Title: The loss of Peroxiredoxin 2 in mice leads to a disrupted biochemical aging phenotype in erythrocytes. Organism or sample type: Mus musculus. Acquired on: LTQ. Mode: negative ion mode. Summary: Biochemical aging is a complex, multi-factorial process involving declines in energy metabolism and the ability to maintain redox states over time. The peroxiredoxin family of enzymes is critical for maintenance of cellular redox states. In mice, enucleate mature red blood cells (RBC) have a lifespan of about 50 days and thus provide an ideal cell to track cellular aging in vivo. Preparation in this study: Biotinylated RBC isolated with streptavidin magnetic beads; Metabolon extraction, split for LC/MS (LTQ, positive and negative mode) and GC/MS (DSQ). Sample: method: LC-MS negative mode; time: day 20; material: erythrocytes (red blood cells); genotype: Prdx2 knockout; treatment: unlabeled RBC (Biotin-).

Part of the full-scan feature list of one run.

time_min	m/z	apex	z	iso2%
5.29	146.2	1.0e4	-	-
5.29	268.5	9.8e3	-	-
5.29	811.4	9.8e3	-	-
5.29	378.2	9.7e3	-	-
5.29	794.1	9.4e3	-	-
5.29	532.3	9.2e3	-	-
5.29	818.2	8.8e3	-	-
5.29	237.3	8.1e3	-	-
5.29	472.3	7.8e3	-	-
5.29	578.5	7.7e3	-	-
5.29	536.5	7.1e3	-	-
5.29	566.1	6.9e3	-	-
5.29	436.7	5.7e3	-	-
5.29	513.5	1.5e4	-	-
5.29	833.9	1.4e4	-	-
5.29	556.5	1.4e4	-	-
5.29	584.4	1.3e4	-	-
5.29	545.0	1.3e4	-	-
5.29	392.9	1.3e4	-	-
5.29	514.5	1.2e4	-	-
5.29	407.3	9.9e3	-	-
5.29	402.5	9.9e3	-	-
5.29	492.2	9.7e3	-	-
5.29	219.2	9.5e3	-	-
5.29	690.7	8.7e3	-	-
5.29	547.2	5.3e3	-	-
5.29	552.2	4.1e3	-	-
5.29	248.2	3.4e3	-	-
5.30	361.4	1.6e4	-	-
5.30	231.1	1.5e4	-	-
5.30	485.9	1.2e4	-	-
5.30	764.5	8.0e3	-	-
5.30	468.5	7.6e3	-	-
5.30	501.3	7.4e3	-	-
5.30	876.3	6.4e3	-	-
5.30	449.6	5.8e3	-	-
5.30	550.7	5.7e3	-	-
5.30	348.3	5.7e3	-	-
5.30	744.4	5.0e3	-	-
5.30	761.8	4.3e3	-	-
